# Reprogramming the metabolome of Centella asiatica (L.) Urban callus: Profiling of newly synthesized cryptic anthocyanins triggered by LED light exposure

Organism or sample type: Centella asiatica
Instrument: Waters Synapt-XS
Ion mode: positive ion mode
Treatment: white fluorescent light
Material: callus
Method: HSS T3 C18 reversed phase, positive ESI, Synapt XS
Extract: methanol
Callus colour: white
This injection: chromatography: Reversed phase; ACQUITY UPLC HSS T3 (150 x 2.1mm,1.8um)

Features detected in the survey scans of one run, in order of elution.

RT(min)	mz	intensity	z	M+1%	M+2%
15.16	636.392	2.8e2	1	40	-
15.16	658.428	2.4e2	2	85	-
15.16	615.396	2.0e2	-	-	-
15.16	709.542	4.4e2	1	49	-
15.16	297.269	2.2e2	-	-	-
15.16	653.485	1.9e2	-	-	-
15.17	342.129	2.8e2	-	-	-
15.17	568.888	2.8e2	-	-	-
15.17	579.410	2.0e2	2	51	-
15.17	609.437	6.2e2	-	-	-
15.17	587.922	4.7e2	2	57	-
15.17	614.405	3.7e2	-	-	-
15.17	225.156	3.4e2	-	-	-
15.17	301.099	3.1e2	-	-	-
15.18	587.424	6.5e2	2	59	-
15.18	592.386	4.9e2	2	69	-
15.18	614.897	2.5e2	-	-	-
15.18	556.888	1.9e2	2	101	-
15.18	570.367	6.4e2	2	68	-
15.18	612.936	2.1e2	-	-	-
15.18	224.147	2.1e2	-	-	-
15.18	709.549	4.1e2	-	-	-
15.18	548.368	3.5e2	-	-	-
15.18	566.404	2.6e2	-	-	-
15.18	710.572	1.9e2	-	-	-
15.19	548.345	5.9e2	2	86	-
15.19	568.877	3.2e2	-	-	-
15.19	548.354	6.4e2	2	79	-
15.19	360.281	2.4e2	-	-	-
15.19	524.849	2.4e2	2	44	-
15.19	534.883	2.0e2	1	34	-
15.19	537.363	2.0e2	-	-	-
15.19	704.587	1.9e2	-	-	-
15.20	521.376	5.5e2	2	63	-
15.20	592.393	2.6e2	-	-	-
15.20	1024.716	2.2e2	1	61	-
15.20	524.873	2.0e2	2	76	-
15.20	360.268	2.5e2	-	-	-
15.20	158.110	2.1e2	-	-	-
15.21	504.317	3.9e2	2	80	-
15.21	499.359	2.6e2	-	-	-
15.21	981.707	1.9e2	-	-	-
15.21	230.161	3.6e2	-	-	-
15.21	980.664	2.4e2	1	52	29
15.21	283.286	1.9e2	-	-	-
15.22	941.633	2.8e2	1	27	25
15.22	897.580	2.8e2	-	-	-
15.22	941.603	2.4e2	1	48	-
15.22	897.609	2.6e2	-	-	-
15.22	892.628	2.6e2	-	-	-
15.22	892.602	1.9e2	1	85	-
15.22	848.602	3.3e2	1	58	15
15.22	848.587	3.0e2	1	53	13
15.22	853.549	2.9e2	-	-	-
15.22	731.535	2.0e2	-	-	-
15.23	687.562	2.1e2	-	-	-
15.23	809.531	3.3e2	1	75	-
15.23	804.568	3.2e2	1	69	-
15.23	280.120	2.8e2	-	-	-
15.23	848.621	2.7e2	-	-	-
15.23	809.500	2.6e2	-	-	-
15.23	319.252	2.1e2	-	-	-
15.24	760.542	3.7e2	-	-	-
15.24	761.535	2.0e2	1	35	-
15.24	717.499	2.1e2	-	-	-
15.24	716.511	2.8e2	1	53	-
15.25	765.490	3.3e2	1	50	-
15.25	721.473	3.2e2	-	-	-
15.25	721.445	3.2e2	1	53	-
15.25	710.543	2.5e2	1	43	-
15.25	678.432	2.5e2	-	-	-
15.25	722.466	2.2e2	1	25	-
15.25	207.142	2.0e2	-	-	-
15.26	677.436	3.0e2	-	-	-
15.26	672.474	2.6e2	-	-	-
15.26	190.067	2.5e2	-	-	-
15.26	242.305	3.8e2	-	-	-
15.26	633.400	3.0e2	-	-	-
15.26	677.420	2.8e2	-	-	-
15.26	628.444	2.7e2	1	51	-
15.26	355.321	2.3e2	-	-	-
15.26	360.274	2.2e2	-	-	-
15.26	731.523	2.1e2	-	-	-
15.26	584.417	1.9e2	-	-	-
15.27	545.342	1.9e2	-	-	-
15.27	302.164	2.3e2	-	-	-
15.29	174.143	3.6e2	-	-	-
15.29	731.534	2.4e2	-	-	-
15.29	576.569	3.2e2	-	-	-
15.30	576.551	2.8e2	-	-	-
15.30	207.145	2.8e2	-	-	-
15.30	297.271	2.7e2	-	-	-
15.30	170.109	2.6e2	-	-	-
15.31	201.213	3.0e2	-	-	-
15.31	360.274	2.1e2	-	-	-
15.31	230.163	4.1e2	-	-	-
15.31	342.208	2.2e2	-	-	-
15.32	225.156	3.2e2	-	-	-
15.32	158.111	1.9e2	-	-	-
15.32	267.290	2.0e2	-	-	-
15.32	342.133	4.9e2	-	-	-
15.32	170.113	2.9e2	-	-	-
15.34	174.145	3.4e2	-	-	-
15.34	228.253	2.6e2	-	-	-
15.34	283.288	2.4e2	-	-	-
15.34	576.561	4.3e2	-	-	-
15.34	228.249	3.9e2	-	-	-
15.34	731.521	2.0e2	-	-	-
15.35	280.121	3.2e2	-	-	-
15.35	355.313	1.9e2	-	-	-
15.35	267.290	2.1e2	-	-	-
15.37	301.100	3.7e2	-	-	-
15.37	709.545	5.0e2	-	-	-
15.37	230.163	3.7e2	-	-	-
15.37	207.143	2.6e2	-	-	-
15.38	709.556	4.3e2	-	-	-
15.38	297.270	2.8e2	-	-	-
15.38	207.147	3.0e2	-	-	-
15.39	319.251	2.3e2	-	-	-
15.39	731.535	2.4e2	-	-	-
15.40	225.154	3.3e2	-	-	-
15.40	199.197	2.5e2	-	-	-
15.41	183.141	3.4e2	-	-	-
15.41	557.373	2.7e2	-	-	-
15.42	710.533	1.9e2	-	-	-
15.42	301.098	3.6e2	-	-	-
15.42	174.142	2.8e2	-	-	-
15.42	597.537	2.0e2	-	-	-
15.42	557.367	3.7e2	1	24	-
15.43	225.158	3.7e2	-	-	-
15.43	731.524	2.1e2	-	-	-
15.43	199.199	3.1e2	-	-	-
15.44	709.547	5.6e2	1	36	-
15.44	360.282	2.2e2	-	-	-
15.44	687.538	2.0e2	-	-	-
15.45	319.253	2.6e2	-	-	-
15.47	710.545	3.3e2	-	-	-
15.47	355.317	2.0e2	-	-	-
15.47	704.580	1.9e2	-	-	-
15.48	704.596	2.0e2	-	-	-
15.48	231.147	2.0e2	-	-	-
15.48	226.179	2.0e2	-	-	-
15.49	327.282	5.2e2	-	-	-
15.49	174.145	4.3e2	-	-	-
15.50	230.163	3.2e2	-	-	-
15.50	371.314	3.1e2	-	-	-
15.50	301.102	3.1e2	-	-	-
15.51	283.289	2.6e2	-	-	-
15.52	280.125	2.6e2	-	-	-
15.52	342.134	5.1e2	-	-	-
15.52	207.142	2.8e2	-	-	-
15.53	731.523	2.2e2	-	-	-
15.53	710.551	2.5e2	-	-	-
15.53	228.255	2.2e2	-	-	-
15.54	576.556	4.4e2	-	-	-
15.54	267.293	2.5e2	-	-	-
15.54	360.281	2.2e2	-	-	-
15.54	231.147	2.2e2	-	-	-
15.55	454.355	3.0e2	1	31	-
15.55	319.251	2.0e2	-	-	-
15.56	229.163	5.3e2	-	-	-
15.56	324.320	2.2e2	-	-	-
15.56	167.110	2.0e2	-	-	-
15.58	576.562	4.2e2	1	30	-
15.59	280.123	3.2e2	-	-	-
15.59	360.273	2.9e2	-	-	-
15.59	710.546	3.0e2	-	-	-
15.60	634.510	3.1e2	-	-	-
15.60	355.319	2.4e2	-	-	-
15.60	551.409	3.9e2	-	-	-
15.60	590.483	3.0e2	1	55	-
15.61	225.156	3.8e2	-	-	-
15.61	217.126	3.4e2	-	-	-
15.61	414.356	2.2e2	-	-	-
15.61	279.182	5.2e2	-	-	-
15.61	502.420	3.2e2	1	38	-
15.61	420.313	2.3e2	-	-	-
15.61	709.550	5.9e2	-	-	-
15.62	420.323	2.1e2	-	-	-
15.62	301.100	3.1e2	-	-	-
15.62	458.391	3.0e2	-	-	-
15.63	710.556	2.6e2	-	-	-
15.63	283.292	2.4e2	-	-	-
15.63	464.345	2.4e2	-	-	-
15.63	283.288	2.1e2	-	-	-
15.64	704.593	2.0e2	-	-	-
15.64	355.326	2.0e2	-	-	-
15.64	576.561	4.0e2	-	-	-
15.65	731.531	2.7e2	-	-	-
15.65	167.108	2.1e2	-	-	-
15.66	361.308	2.1e2	-	-	-
15.67	355.319	2.3e2	-	-	-
15.67	731.554	2.1e2	-	-	-
15.67	281.275	2.2e2	-	-	-
15.67	731.521	2.0e2	-	-	-
15.68	261.153	2.0e2	-	-	-
15.69	229.163	5.6e2	-	-	-
15.69	242.307	4.8e2	-	-	-
15.70	230.163	3.8e2	-	-	-
15.71	425.253	6.1e2	1	24	-
15.71	301.103	3.3e2	-	-	-
15.71	225.156	3.2e2	-	-	-
15.71	360.275	2.9e2	-	-	-
15.72	217.123	3.8e2	-	-	-
15.72	281.277	2.4e2	-	-	-
15.72	340.317	2.2e2	-	-	-
15.72	403.265	2.0e2	-	-	-
15.73	709.545	5.7e2	1	54	-
15.73	167.111	2.4e2	-	-	-
15.73	311.335	1.9e2	-	-	-
15.74	710.542	2.4e2	-	-	-
15.74	209.123	3.2e2	-	-	-
15.75	158.168	2.7e2	-	-	-
15.75	207.144	4.4e2	-	-	-
15.75	297.272	2.5e2	-	-	-
15.75	174.144	5.0e2	-	-	-
15.75	710.565	2.0e2	-	-	-
15.76	280.188	2.3e2	-	-	-
15.76	158.108	2.2e2	-	-	-
15.77	231.143	2.8e2	-	-	-
15.77	341.301	3.3e2	-	-	-
15.77	577.570	2.8e2	-	-	-
15.78	605.487	2.2e2	-	-	-
15.78	597.541	2.5e2	-	-	-
15.78	561.441	2.4e2	-	-	-
15.78	385.329	4.6e2	1	30	-
15.79	687.569	2.3e2	-	-	-
15.79	280.194	2.2e2	-	-	-
15.79	283.290	4.2e2	-	-	-
15.79	341.297	3.2e2	-	-	-
15.80	600.528	5.8e2	1	52	-
15.80	380.372	5.1e2	-	-	-
15.80	207.140	4.6e2	-	-	-
15.80	644.561	3.1e2	1	42	-
15.80	336.354	3.0e2	-	-	-
15.80	474.392	2.3e2	-	-	-
15.80	283.198	2.1e2	-	-	-
15.80	605.472	2.0e2	-	-	-
15.80	270.299	2.3e2	-	-	-
15.80	167.111	2.3e2	-	-	-
15.80	710.552	2.1e2	-	-	-
15.80	561.464	2.1e2	-	-	-
15.80	447.392	2.0e2	-	-	-
15.81	228.253	3.9e2	-	-	-
15.81	577.569	2.9e2	1	45	-
15.81	709.559	2.6e2	-	-	-
15.81	539.458	2.3e2	-	-	-
15.81	517.421	4.1e2	1	31	-
15.81	280.291	4.1e2	-	-	-
15.81	199.199	3.5e2	-	-	-
15.81	280.286	3.4e2	-	-	-
15.81	239.173	3.0e2	-	-	-
15.81	601.570	2.2e2	1	47	-
15.82	473.389	6.4e2	-	-	-
15.82	597.547	2.5e2	-	-	-
15.82	385.328	5.3e2	-	-	-
15.82	407.376	5.2e2	1	33	-
15.82	363.345	5.4e2	1	25	-
15.82	451.404	5.2e2	-	-	-
15.82	195.143	4.8e2	-	-	-
15.82	1084.764	3.0e2	-	-	-
15.83	425.404	3.6e2	-	-	-
15.83	239.169	3.7e2	-	-	-
15.84	174.146	4.7e2	-	-	-
15.84	281.277	3.7e2	-	-	-
15.84	607.313	2.2e2	-	-	-
15.84	1040.721	4.6e2	-	-	-
15.84	1085.743	2.1e2	1	54	-
15.84	199.194	6.2e2	1	22	-
15.85	1040.752	5.0e2	1	61	-
15.85	996.743	4.0e2	-	-	-
15.85	577.576	2.7e2	-	-	-
15.85	997.709	5.2e2	1	37	11
15.85	688.568	2.6e2	1	36	-
15.86	688.579	2.4e2	-	-	-
15.86	953.688	5.0e2	1	49	-
15.86	997.674	3.2e2	1	42	-
15.86	167.113	2.3e2	-	-	-
15.86	337.300	2.1e2	-	-	-
15.86	935.612	2.1e2	-	-	-
15.86	355.321	2.0e2	-	-	-
15.87	1001.662	1.9e2	-	-	-
15.87	953.645	3.8e2	-	-	-
15.87	388.382	2.8e2	-	-	-
15.87	600.518	2.4e2	-	-	-
15.87	451.412	1.9e2	-	-	-
15.87	388.376	2.2e2	-	-	-
15.87	268.301	2.0e2	-	-	-
15.88	935.642	2.2e2	1	91	-
15.88	957.621	2.0e2	1	67	-
15.88	913.581	2.0e2	-	-	-
15.88	577.567	3.4e2	-	-	-
15.88	891.614	2.4e2	1	61	-
15.88	297.277	2.2e2	-	-	-
15.89	600.537	2.3e2	-	-	-
15.90	319.314	6.3e2	-	-	-
15.90	865.598	5.4e2	1	40	9
15.90	341.297	2.6e2	-	-	-
15.90	363.345	6.3e2	-	-	-
15.90	380.371	4.2e2	-	-	-
15.90	687.551	3.3e2	-	-	-
15.90	847.578	3.0e2	1	60	27
15.90	803.545	2.8e2	-	-	-
15.90	320.311	2.0e2	-	-	-
15.90	865.612	5.3e2	1	40	-
15.90	432.410	3.3e2	-	-	-
15.90	451.400	2.6e2	-	-	-
15.91	451.406	3.7e2	-	-	-
15.91	469.438	2.8e2	-	-	-
15.91	385.330	2.6e2	-	-	-
15.91	476.433	2.5e2	-	-	-
15.92	687.561	4.1e2	-	-	-
15.92	429.364	3.1e2	-	-	-
15.92	495.443	2.2e2	-	-	-
15.92	804.558	2.1e2	1	29	-
15.92	704.597	2.8e2	-	-	-
15.92	359.283	2.3e2	-	-	-
15.92	556.500	2.2e2	-	-	-
15.92	167.113	2.1e2	-	-	-
15.92	759.518	2.1e2	1	61	-
15.94	209.124	3.6e2	-	-	-
15.94	732.522	3.6e2	-	-	-
15.94	733.521	2.8e2	1	21	-
15.94	337.309	2.0e2	-	-	-
15.94	597.535	2.0e2	-	-	-
15.94	230.162	4.5e2	-	-	-
15.94	337.301	2.9e2	-	-	-
15.94	688.476	2.8e2	-	-	-
15.94	688.491	2.5e2	-	-	-
15.95	297.271	2.8e2	-	-	-
15.95	363.204	3.7e2	-	-	-
15.95	486.297	3.4e2	-	-	-
15.95	231.146	2.8e2	-	-	-
15.95	275.282	1.9e2	-	-	-
15.96	704.587	4.0e2	-	-	-
15.96	687.574	3.2e2	-	-	-
15.96	709.545	2.6e2	-	-	-
15.96	603.588	1.9e2	-	-	-
15.97	281.273	4.2e2	-	-	-
15.97	231.145	2.8e2	-	-	-
15.97	256.286	2.8e2	-	-	-
15.97	340.355	2.4e2	-	-	-
15.97	280.190	2.1e2	-	-	-
15.98	239.173	1.9e2	-	-	-
15.98	195.140	1.9e2	-	-	-
15.98	174.144	5.6e2	-	-	-
15.98	283.288	3.7e2	-	-	-
15.98	577.576	2.6e2	1	38	-
15.98	688.563	2.0e2	-	-	-
15.99	198.172	2.7e2	-	-	-
15.99	244.137	2.4e2	-	-	-
15.99	363.347	1.9e2	-	-	-
15.99	200.188	1.9e2	-	-	-
16.00	244.142	2.1e2	-	-	-
16.00	280.125	6.2e2	-	-	-
16.00	179.082	1.9e2	-	-	-
16.01	230.162	4.5e2	-	-	-
16.01	283.288	3.7e2	-	-	-
16.02	704.591	2.3e2	-	-	-
16.02	705.588	2.0e2	-	-	-
16.02	199.200	5.0e2	-	-	-
16.03	280.121	6.3e2	-	-	-
16.03	207.143	5.2e2	-	-	-
16.03	281.272	3.5e2	-	-	-
16.03	195.139	2.0e2	-	-	-
16.06	158.111	3.1e2	-	-	-
16.06	158.169	4.4e2	-	-	-
16.08	575.552	2.1e2	-	-	-
16.09	256.285	6.6e2	-	-	-
16.09	570.509	3.0e2	1	46	-
16.09	614.547	2.6e2	-	-	-
16.10	297.317	4.0e2	-	-	-
16.10	526.480	5.1e2	1	33	-
16.11	438.417	3.5e2	-	-	-
16.14	482.451	5.4e2	-	-	-
16.14	279.122	2.6e2	-	-	-
16.14	394.390	2.5e2	-	-	-
16.17	279.118	2.2e2	-	-	-
16.25	279.120	3.4e2	-	-	-
16.29	270.304	4.2e2	-	-	-
16.48	279.118	2.9e2	-	-	-
16.54	279.121	2.4e2	-	-	-
16.93	279.120	2.6e2	-	-	-
17.65	279.117	2.1e2	-	-	-
17.94	359.273	3.0e2	-	-	-
17.98	229.160	3.8e2	-	-	-
17.98	144.996	6.4e2	-	-	-
17.98	246.154	6.2e2	-	-	-
17.98	205.126	5.2e2	-	-	-
17.99	290.205	6.8e2	-	-	-
17.99	148.101	6.0e2	-	-	-
17.99	218.161	4.5e2	-	-	-
17.99	731.530	3.8e2	-	-	-
17.99	429.274	3.2e2	-	-	-
17.99	287.187	2.4e2	-	-	-
17.99	182.157	3.4e2	-	-	-
17.99	213.131	3.0e2	-	-	-
17.99	313.208	2.2e2	-	-	-
17.99	261.157	1.9e2	-	-	-
17.99	167.111	4.1e2	-	-	-
